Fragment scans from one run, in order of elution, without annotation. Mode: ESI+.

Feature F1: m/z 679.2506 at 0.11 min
(365.136, 1000)
(337.104, 537)
(366.139, 255)
(338.110, 116)

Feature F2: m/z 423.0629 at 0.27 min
(365.105, 1000)
(203.052, 334)
(366.110, 138)
(185.041, 117)
(80.949, 70)
(259.025, 44)
(245.055, 44)

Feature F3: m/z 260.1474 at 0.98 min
(171.087, 1000)
(180.092, 536)
(217.076, 425)
(118.047, 214)
(199.065, 214)
(127.053, 147)
(144.063, 143)
(162.082, 117)
(125.097, 105)
(235.086, 85)

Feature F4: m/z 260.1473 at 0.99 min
(171.087, 1000)
(180.092, 539)
(217.076, 456)
(199.065, 236)
(118.047, 219)
(144.063, 157)
(127.052, 130)
(162.081, 122)
(235.088, 83)
(125.097, 72)

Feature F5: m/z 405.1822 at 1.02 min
(217.076, 1000)
(245.071, 708)
(199.065, 413)
(263.081, 333)
(235.086, 289)
(181.054, 101)
(218.079, 72)
(227.059, 53)
(246.074, 47)
(341.165, 47)

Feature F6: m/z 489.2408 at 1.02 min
(329.129, 1000)
(311.118, 384)
(205.039, 244)
(330.133, 187)
(187.028, 142)
(217.076, 119)
(223.051, 62)
(235.086, 53)
(312.121, 53)
(199.065, 47)

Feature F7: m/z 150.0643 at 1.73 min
(105.037, 1000)
(95.050, 357)
(77.040, 202)
(106.038, 102)
(109.055, 79)

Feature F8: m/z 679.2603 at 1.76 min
(365.140, 1000)
(337.110, 464)
(366.146, 174)
(338.112, 112)
(367.144, 41)

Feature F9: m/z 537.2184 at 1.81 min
(337.110, 1000)
(338.114, 216)
(303.090, 112)
(223.099, 64)
(225.114, 60)

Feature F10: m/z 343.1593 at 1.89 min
(163.078, 1000)
(105.035, 788)
(235.053, 110)
(181.052, 97)
(164.080, 94)
(217.040, 89)
(106.037, 71)
(95.052, 43)
(219.057, 42)

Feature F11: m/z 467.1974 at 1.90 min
(467.197, 1000)
(267.125, 140)
(267.161, 93)
(235.049, 80)
(237.113, 73)
(253.110, 68)
(449.189, 62)
(265.108, 62)
(225.080, 57)
(215.025, 54)

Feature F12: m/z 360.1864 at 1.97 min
(163.078, 1000)
(105.035, 705)
(217.041, 432)
(235.051, 428)
(167.073, 252)
(181.052, 233)
(199.029, 122)
(149.062, 97)
(197.015, 89)
(218.044, 76)

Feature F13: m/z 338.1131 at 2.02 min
(338.115, 1000)
(105.036, 593)
(197.016, 335)
(235.054, 252)
(215.024, 192)
(179.003, 165)
(285.069, 159)

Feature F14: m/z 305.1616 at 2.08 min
(305.162, 1000)
(137.061, 589)
(138.065, 53)
(122.037, 29)
(155.035, 28)
(181.065, 27)
(241.090, 27)

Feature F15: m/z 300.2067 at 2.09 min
(137.062, 1000)
(89.062, 284)
(105.033, 102)
(133.088, 59)
(213.094, 58)
(281.142, 56)
(122.037, 55)
(233.073, 41)

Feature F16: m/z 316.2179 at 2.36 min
(149.062, 1000)
(105.036, 340)
(102.093, 241)
(150.065, 110)
(123.120, 78)
(316.219, 56)

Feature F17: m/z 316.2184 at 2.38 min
(149.062, 1000)
(105.036, 349)
(102.094, 213)
(150.066, 98)
(123.119, 64)
(316.217, 50)

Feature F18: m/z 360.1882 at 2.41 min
(167.073, 1000)
(163.079, 868)
(105.035, 688)
(261.069, 71)
(106.038, 64)
(201.049, 64)
(164.082, 60)
(181.050, 53)
(95.052, 51)
(267.058, 50)

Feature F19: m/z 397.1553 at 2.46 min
(397.155, 1000)
(234.091, 398)
(167.073, 340)
(235.096, 181)
(149.063, 148)
(219.063, 127)
(197.016, 84)
(105.035, 78)
(197.120, 71)
(215.029, 65)

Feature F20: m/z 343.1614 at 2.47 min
(105.036, 1000)
(163.079, 967)
(185.085, 611)
(153.058, 361)
(154.064, 176)
(164.081, 120)
(125.060, 110)
(106.039, 50)
(341.161, 49)
(181.052, 45)

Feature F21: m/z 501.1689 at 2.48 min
(501.169, 1000)
(185.084, 119)
(153.058, 29)
(259.071, 29)
(268.078, 27)
(317.090, 25)
(403.097, 23)
(186.086, 16)
(219.022, 15)
(251.130, 14)

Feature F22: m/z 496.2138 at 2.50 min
(185.085, 1000)
(251.130, 247)
(153.058, 171)
(267.125, 106)
(227.096, 90)
(186.088, 83)
(209.085, 79)
(170.060, 65)
(197.086, 60)
(154.064, 56)

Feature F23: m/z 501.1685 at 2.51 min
(501.169, 1000)
(185.085, 133)
(259.070, 37)
(268.077, 33)
(153.058, 30)
(317.090, 26)
(186.088, 25)
(403.099, 20)
(313.066, 19)
(219.022, 17)

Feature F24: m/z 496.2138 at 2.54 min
(185.085, 1000)
(153.058, 203)
(283.158, 170)
(251.130, 166)
(209.086, 85)
(186.090, 77)
(281.139, 76)
(227.095, 76)
(263.097, 60)
(197.085, 58)

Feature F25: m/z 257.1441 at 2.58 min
(137.063, 1000)
(133.067, 326)
(105.072, 251)
(165.096, 99)
(138.066, 76)
(163.078, 74)
(122.040, 57)
(79.057, 41)

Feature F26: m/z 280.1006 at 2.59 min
(124.090, 1000)
(108.047, 602)
(204.049, 594)
(156.015, 491)
(92.052, 381)
(213.119, 189)
(186.038, 132)
(125.092, 86)
(122.074, 73)
(110.063, 57)

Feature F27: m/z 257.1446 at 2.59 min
(137.063, 1000)
(133.068, 341)
(105.073, 253)
(138.067, 148)
(163.079, 83)
(165.097, 83)
(122.039, 64)
(121.066, 58)
(109.066, 54)
(177.095, 43)

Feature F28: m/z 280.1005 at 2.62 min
(124.090, 1000)
(204.048, 597)
(108.047, 595)
(156.015, 482)
(92.052, 371)
(213.118, 193)
(186.037, 147)
(125.092, 82)
(122.074, 77)
(110.063, 56)

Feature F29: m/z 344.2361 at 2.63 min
(105.037, 1000)
(163.080, 930)
(89.063, 551)
(133.088, 324)
(261.073, 128)
(164.082, 101)
(106.042, 95)
(141.096, 89)
(243.059, 81)
(177.117, 63)

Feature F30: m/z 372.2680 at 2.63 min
(187.101, 1000)
(123.083, 940)
(151.079, 407)
(169.090, 354)
(141.094, 351)
(95.088, 204)
(149.062, 125)
(261.069, 90)
(217.079, 79)
(101.028, 77)

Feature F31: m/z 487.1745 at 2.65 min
(301.081, 1000)
(209.083, 451)
(302.082, 181)
(299.155, 68)
(485.217, 63)
(261.074, 53)
(303.083, 51)

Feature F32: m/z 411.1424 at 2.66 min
(261.070, 1000)
(409.214, 589)
(243.060, 552)
(391.204, 515)
(225.115, 441)
(217.080, 381)
(209.083, 311)
(225.047, 210)
(223.098, 176)
(411.141, 157)

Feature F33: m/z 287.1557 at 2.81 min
(167.074, 1000)
(163.079, 269)
(107.052, 248)
(195.106, 167)
(135.084, 161)
(168.079, 116)
(154.066, 65)
(103.056, 51)
(180.083, 47)
(149.062, 43)

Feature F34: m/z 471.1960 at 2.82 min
(471.196, 1000)
(234.092, 274)
(259.086, 84)
(441.185, 75)
(283.159, 66)
(235.098, 61)
(185.046, 52)
(469.183, 50)
(181.053, 41)
(244.084, 41)

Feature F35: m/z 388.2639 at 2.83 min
(89.062, 1000)
(133.089, 833)
(177.117, 223)
(371.237, 131)
(90.065, 45)
(178.118, 43)
(87.047, 43)
(173.066, 42)

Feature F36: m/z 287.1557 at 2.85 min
(167.075, 1000)
(107.052, 304)
(163.081, 295)
(135.083, 289)
(195.105, 284)
(168.078, 219)
(141.093, 130)
(97.065, 118)
(125.062, 114)
(153.094, 107)

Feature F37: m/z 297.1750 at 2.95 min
(297.175, 1000)
(295.124, 216)
(295.164, 211)
(125.062, 183)
(123.085, 153)
(231.059, 151)
(249.072, 135)
(149.065, 131)
(161.101, 128)
(175.077, 126)

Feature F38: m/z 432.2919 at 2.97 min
(133.089, 1000)
(89.063, 842)
(177.117, 418)
(249.070, 169)
(231.060, 157)
(415.265, 134)
(213.049, 59)
(416.272, 58)
(134.093, 53)
(105.037, 44)

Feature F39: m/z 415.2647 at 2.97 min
(89.062, 1000)
(133.089, 747)
(239.132, 670)
(241.109, 190)
(249.069, 164)
(413.219, 157)
(240.136, 134)
(177.117, 120)
(231.060, 113)
(202.114, 106)

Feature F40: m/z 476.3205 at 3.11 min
(133.090, 1000)
(89.062, 816)
(177.117, 382)
(459.294, 129)
(267.164, 117)
(233.084, 109)
(265.148, 93)
(134.095, 58)
(131.074, 57)
(249.123, 54)

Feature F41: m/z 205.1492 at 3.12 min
(97.068, 1000)
(95.089, 304)
(81.074, 213)
(141.095, 181)
(123.086, 152)
(79.058, 82)
(149.101, 65)
(67.058, 49)
(93.072, 45)
(105.072, 44)

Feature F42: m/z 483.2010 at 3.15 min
(481.276, 1000)
(205.091, 679)
(207.108, 350)
(281.145, 202)
(267.163, 187)
(181.054, 184)
(239.133, 160)
(187.080, 148)
(303.131, 148)
(265.111, 146)

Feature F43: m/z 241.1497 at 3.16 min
(99.047, 1000)
(119.088, 406)
(161.101, 392)
(147.084, 332)
(123.084, 267)
(107.088, 250)
(133.105, 241)
(151.116, 218)
(105.073, 203)
(95.052, 192)

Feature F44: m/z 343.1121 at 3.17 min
(163.080, 1000)
(105.036, 808)
(181.055, 564)
(341.204, 327)
(135.083, 94)
(165.096, 86)
(123.084, 81)
(95.051, 73)
(125.063, 70)
(182.058, 62)

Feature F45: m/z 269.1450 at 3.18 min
(267.164, 1000)
(95.088, 198)
(123.083, 180)
(173.101, 121)
(135.083, 106)
(131.089, 104)
(129.059, 103)
(145.105, 98)
(121.067, 90)
(141.095, 79)

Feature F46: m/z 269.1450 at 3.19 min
(267.164, 1000)
(123.084, 201)
(95.089, 195)
(129.057, 138)
(149.099, 115)
(145.105, 108)
(207.061, 99)
(173.100, 94)
(107.089, 90)
(105.074, 89)

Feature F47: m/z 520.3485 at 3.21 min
(133.090, 1000)
(89.063, 846)
(177.118, 369)
(295.160, 210)
(281.143, 209)
(265.149, 199)
(291.128, 192)
(503.320, 165)
(337.114, 159)
(267.164, 141)

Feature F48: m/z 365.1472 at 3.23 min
(167.074, 1000)
(247.096, 281)
(349.173, 259)
(105.072, 250)
(123.082, 203)
(168.082, 198)
(105.037, 194)
(243.106, 191)
(246.122, 185)
(151.042, 181)

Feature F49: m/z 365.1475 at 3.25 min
(167.075, 1000)
(168.078, 207)
(349.180, 160)
(187.084, 92)
(249.117, 87)
(193.089, 68)
(145.105, 67)
(99.045, 66)
(149.102, 64)
(363.191, 63)

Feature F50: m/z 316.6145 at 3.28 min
(149.064, 1000)
(105.037, 400)
(150.067, 107)
(167.075, 81)
(249.119, 57)
(98.979, 50)

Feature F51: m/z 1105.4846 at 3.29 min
(249.119, 1000)
(267.131, 281)
(250.123, 150)
(251.134, 55)
(268.134, 46)

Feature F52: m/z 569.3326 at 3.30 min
(569.333, 1000)
(249.119, 149)
(250.124, 20)
(323.157, 13)
(307.161, 12)
(293.152, 8)

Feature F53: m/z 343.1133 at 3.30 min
(181.055, 1000)
(163.080, 373)
(105.037, 352)
(140.050, 146)
(341.204, 102)
(153.060, 101)
(182.059, 81)
(155.075, 60)
(171.071, 48)
(125.064, 47)

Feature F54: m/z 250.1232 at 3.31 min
(159.085, 1000)
(129.073, 868)
(141.074, 623)
(170.078, 603)
(157.069, 592)
(204.084, 555)
(144.062, 553)
(128.066, 546)
(131.089, 520)
(203.076, 468)

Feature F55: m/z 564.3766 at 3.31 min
(133.090, 1000)
(319.117, 771)
(267.165, 765)
(89.063, 715)
(323.156, 492)
(249.120, 483)
(177.118, 440)
(307.162, 438)
(337.116, 395)
(321.141, 356)

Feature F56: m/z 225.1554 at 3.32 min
(109.105, 1000)
(151.116, 867)
(123.084, 765)
(97.068, 406)
(133.106, 388)
(95.089, 363)
(107.089, 351)
(93.073, 346)
(105.073, 331)
(109.068, 274)

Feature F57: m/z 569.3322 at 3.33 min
(569.333, 1000)
(267.165, 361)
(249.119, 229)
(323.157, 157)
(329.138, 93)
(268.168, 76)
(325.169, 67)
(307.161, 65)
(301.141, 59)
(181.055, 42)

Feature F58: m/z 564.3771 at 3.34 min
(267.165, 1000)
(321.141, 303)
(301.141, 267)
(323.156, 261)
(337.118, 234)
(319.110, 196)
(249.118, 97)
(319.153, 87)
(307.160, 83)
(268.167, 78)

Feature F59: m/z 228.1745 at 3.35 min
(109.104, 1000)
(151.117, 859)
(123.084, 544)
(133.105, 438)
(97.068, 379)
(107.089, 364)
(105.073, 340)
(93.073, 311)
(121.106, 292)
(109.068, 281)

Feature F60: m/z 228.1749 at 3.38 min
(109.105, 1000)
(123.084, 618)
(151.117, 571)
(133.105, 305)
(107.089, 260)
(149.137, 222)
(93.073, 213)
(97.068, 203)
(105.074, 199)
(95.089, 190)

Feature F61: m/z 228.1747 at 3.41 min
(109.104, 1000)
(151.116, 994)
(123.084, 904)
(133.105, 593)
(97.069, 510)
(107.089, 503)
(125.100, 429)
(105.073, 382)
(95.089, 374)
(149.137, 337)

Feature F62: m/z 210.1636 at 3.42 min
(105.038, 1000)
(123.084, 762)
(149.065, 528)
(151.116, 443)
(105.073, 340)
(91.057, 312)
(107.089, 282)
(99.047, 268)
(95.090, 238)
(93.073, 234)

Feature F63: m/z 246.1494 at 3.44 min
(97.105, 1000)
(125.100, 855)
(83.089, 555)
(107.089, 447)
(79.058, 356)
(81.073, 270)
(135.085, 208)
(171.107, 207)
(189.118, 171)
(227.135, 157)

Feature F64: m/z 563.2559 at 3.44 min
(319.117, 1000)
(301.105, 345)
(263.089, 268)
(320.121, 153)
(245.077, 153)
(267.164, 107)
(563.256, 68)
(302.110, 62)
(321.140, 61)
(247.102, 50)

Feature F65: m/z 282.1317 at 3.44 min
(245.077, 1000)
(125.099, 586)
(263.089, 452)
(227.066, 443)
(97.104, 411)
(227.134, 336)
(135.086, 286)
(83.088, 264)
(189.118, 243)
(245.147, 205)

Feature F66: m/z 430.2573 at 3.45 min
(216.130, 1000)
(245.079, 487)
(319.116, 440)
(263.089, 394)
(159.070, 327)
(167.075, 254)
(301.108, 233)
(123.121, 198)
(240.091, 141)
(115.041, 136)

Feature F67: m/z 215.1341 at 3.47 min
(123.084, 1000)
(95.089, 435)
(105.073, 368)
(151.080, 178)
(81.073, 156)
(133.105, 136)
(93.074, 134)
(95.051, 109)
(79.058, 99)
(97.069, 93)

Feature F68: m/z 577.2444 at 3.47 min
(577.245, 1000)
(307.161, 113)
(337.117, 54)
(291.130, 53)
(167.075, 50)
(267.166, 47)
(479.173, 33)
(265.149, 30)
(308.164, 20)
(445.197, 18)

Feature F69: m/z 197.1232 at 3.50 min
(150.096, 1000)
(151.098, 135)
(132.086, 128)
(119.087, 103)
(91.058, 96)
(122.103, 93)
(94.069, 84)
(95.053, 81)
(69.038, 76)
(117.070, 75)

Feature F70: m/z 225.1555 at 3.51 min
(207.144, 1000)
(149.099, 388)
(135.084, 228)
(99.048, 220)
(150.108, 205)
(119.089, 164)
(105.074, 161)
(137.100, 139)
(93.073, 137)
(97.068, 136)

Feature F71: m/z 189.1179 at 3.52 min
(147.049, 1000)
(83.088, 318)
(97.105, 300)
(175.044, 268)
(102.050, 246)
(91.058, 218)
(107.088, 215)
(79.058, 186)
(125.100, 181)
(130.047, 172)

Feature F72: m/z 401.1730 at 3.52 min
(211.100, 1000)
(167.076, 225)
(217.092, 182)
(212.102, 131)
(315.095, 125)
(383.173, 123)
(229.098, 109)
(247.108, 98)
(330.120, 91)
(249.099, 87)

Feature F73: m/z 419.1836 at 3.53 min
(173.065, 1000)
(205.092, 955)
(217.093, 806)
(167.075, 599)
(315.097, 350)
(145.069, 347)
(190.068, 347)
(383.174, 269)
(330.119, 265)
(203.077, 198)

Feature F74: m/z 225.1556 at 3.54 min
(207.144, 1000)
(149.100, 593)
(99.048, 270)
(123.084, 235)
(107.089, 223)
(135.086, 214)
(150.108, 210)
(189.050, 196)
(119.088, 176)
(105.072, 174)

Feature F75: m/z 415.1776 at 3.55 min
(263.088, 1000)
(245.077, 967)
(227.066, 307)
(264.094, 110)
(246.081, 93)
(281.099, 78)
(209.055, 70)
(415.177, 69)
(173.064, 47)
(217.091, 45)

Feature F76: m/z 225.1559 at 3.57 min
(207.145, 1000)
(149.101, 365)
(99.047, 276)
(135.085, 232)
(150.109, 204)
(123.084, 167)
(121.069, 162)
(97.067, 145)
(107.090, 141)
(137.100, 133)

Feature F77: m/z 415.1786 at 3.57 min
(245.077, 1000)
(263.088, 830)
(227.067, 384)
(205.092, 348)
(173.066, 312)
(217.091, 200)
(167.077, 191)
(190.069, 138)
(145.071, 135)
(413.229, 116)

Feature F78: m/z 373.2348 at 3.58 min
(135.121, 1000)
(193.165, 756)
(109.105, 666)
(211.175, 610)
(175.154, 532)
(151.153, 327)
(137.100, 250)
(133.106, 212)
(95.089, 202)
(119.090, 155)

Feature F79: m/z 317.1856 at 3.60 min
(107.053, 1000)
(149.065, 491)
(133.069, 263)
(105.037, 205)
(147.085, 118)
(187.119, 110)
(108.056, 74)
(145.070, 53)
(161.102, 48)
(150.069, 45)

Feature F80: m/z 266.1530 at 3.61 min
(209.125, 1000)
(125.064, 850)
(149.101, 825)
(191.112, 706)
(249.157, 540)
(159.086, 495)
(107.053, 484)
(97.068, 481)
(163.118, 428)
(123.085, 407)

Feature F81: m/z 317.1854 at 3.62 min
(107.053, 1000)
(149.065, 454)
(133.069, 226)
(105.037, 171)
(147.085, 101)
(187.118, 74)
(108.056, 69)
(145.069, 65)
(150.068, 49)
(161.101, 45)

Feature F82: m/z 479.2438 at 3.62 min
(107.053, 1000)
(187.118, 330)
(133.069, 266)
(147.085, 151)
(281.164, 144)
(161.101, 85)
(108.055, 77)
(149.064, 63)
(145.069, 55)
(121.069, 48)

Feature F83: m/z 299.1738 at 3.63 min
(107.053, 1000)
(133.070, 183)
(209.123, 155)
(149.101, 110)
(125.064, 107)
(297.176, 101)
(147.085, 100)
(108.057, 85)
(145.070, 76)
(135.085, 73)

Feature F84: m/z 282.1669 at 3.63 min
(107.053, 1000)
(133.070, 525)
(147.085, 323)
(187.118, 151)
(161.100, 118)
(105.073, 103)
(98.980, 98)
(108.056, 98)
(145.070, 69)
(121.069, 66)

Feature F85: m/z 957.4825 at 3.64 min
(281.162, 1000)
(107.053, 746)
(187.117, 388)
(299.174, 288)
(282.166, 205)
(317.183, 184)
(133.069, 166)
(147.085, 113)
(161.102, 66)
(300.180, 66)

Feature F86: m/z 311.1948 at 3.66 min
(149.065, 1000)
(105.037, 425)
(107.053, 365)
(133.070, 306)
(309.176, 299)
(125.064, 280)
(311.193, 245)
(105.074, 137)
(163.117, 132)
(107.089, 129)

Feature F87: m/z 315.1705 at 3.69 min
(149.065, 1000)
(107.053, 653)
(133.070, 450)
(105.038, 366)
(150.068, 101)
(105.074, 60)
(108.057, 48)
(134.073, 42)

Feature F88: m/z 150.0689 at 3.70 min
(105.039, 1000)
(95.053, 274)
(77.043, 224)
(106.043, 79)

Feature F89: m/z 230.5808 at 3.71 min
(105.038, 1000)
(215.031, 765)
(197.020, 542)
(149.066, 460)
(179.009, 320)
(160.998, 151)
(106.042, 103)
(95.053, 97)
(150.069, 77)
(77.042, 76)

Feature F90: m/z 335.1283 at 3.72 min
(230.079, 1000)
(105.038, 941)
(215.031, 614)
(285.076, 524)
(197.020, 420)
(267.064, 384)
(163.034, 230)
(179.009, 226)
(149.066, 188)
(207.062, 154)

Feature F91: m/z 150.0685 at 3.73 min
(105.039, 1000)
(95.053, 297)
(77.042, 224)
(106.042, 71)

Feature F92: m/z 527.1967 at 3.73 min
(181.056, 1000)
(185.088, 232)
(182.060, 110)
(153.060, 88)
(325.104, 66)
(199.068, 49)

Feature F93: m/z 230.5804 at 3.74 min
(105.038, 1000)
(215.031, 833)
(197.019, 535)
(149.065, 441)
(179.009, 303)
(160.997, 122)
(95.053, 112)
(106.041, 102)
(77.042, 90)
(216.034, 72)

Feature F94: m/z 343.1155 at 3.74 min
(105.037, 1000)
(181.056, 781)
(163.081, 646)
(283.038, 225)
(149.065, 205)
(140.053, 142)
(107.053, 106)
(239.010, 101)
(131.055, 99)
(137.066, 90)

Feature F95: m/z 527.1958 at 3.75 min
(181.056, 1000)
(185.087, 236)
(182.059, 111)
(153.060, 95)
(325.104, 55)
(199.067, 45)

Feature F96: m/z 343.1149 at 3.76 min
(105.038, 1000)
(163.080, 821)
(181.056, 510)
(125.065, 132)
(149.065, 126)
(107.053, 104)
(125.100, 95)
(164.085, 92)
(106.040, 85)
(131.054, 85)

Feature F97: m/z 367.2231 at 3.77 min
(367.222, 1000)
(349.211, 297)
(365.207, 273)
(365.165, 64)
(350.215, 39)
(251.135, 32)
(149.066, 32)
(99.048, 28)
(105.037, 28)
(145.108, 27)

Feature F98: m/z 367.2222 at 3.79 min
(367.223, 1000)
(365.207, 277)
(349.211, 266)
(251.133, 66)
(365.162, 56)
(350.214, 36)
(123.085, 35)
(95.053, 25)
(195.109, 24)
(247.094, 24)

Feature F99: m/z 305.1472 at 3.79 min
(305.148, 1000)
(107.089, 193)
(163.118, 163)
(97.069, 141)
(247.093, 140)
(105.038, 119)
(81.073, 109)
(301.106, 107)
(121.069, 103)
(123.085, 99)

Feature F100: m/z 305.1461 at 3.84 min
(305.147, 1000)
(215.031, 323)
(197.020, 217)
(107.090, 157)
(245.079, 149)
(95.052, 144)
(163.081, 142)
(105.038, 137)
(179.007, 113)
(109.069, 108)

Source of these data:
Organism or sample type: Homo sapiens
Mass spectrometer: maXis
Preparation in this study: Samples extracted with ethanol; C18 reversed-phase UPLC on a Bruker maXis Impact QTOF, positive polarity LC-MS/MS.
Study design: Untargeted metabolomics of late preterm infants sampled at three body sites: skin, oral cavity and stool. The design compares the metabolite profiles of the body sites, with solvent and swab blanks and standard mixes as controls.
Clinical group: healthy late preterm infant
Material: oral cavity swab
Method: C18 RP-UPLC maXis Impact positive mode
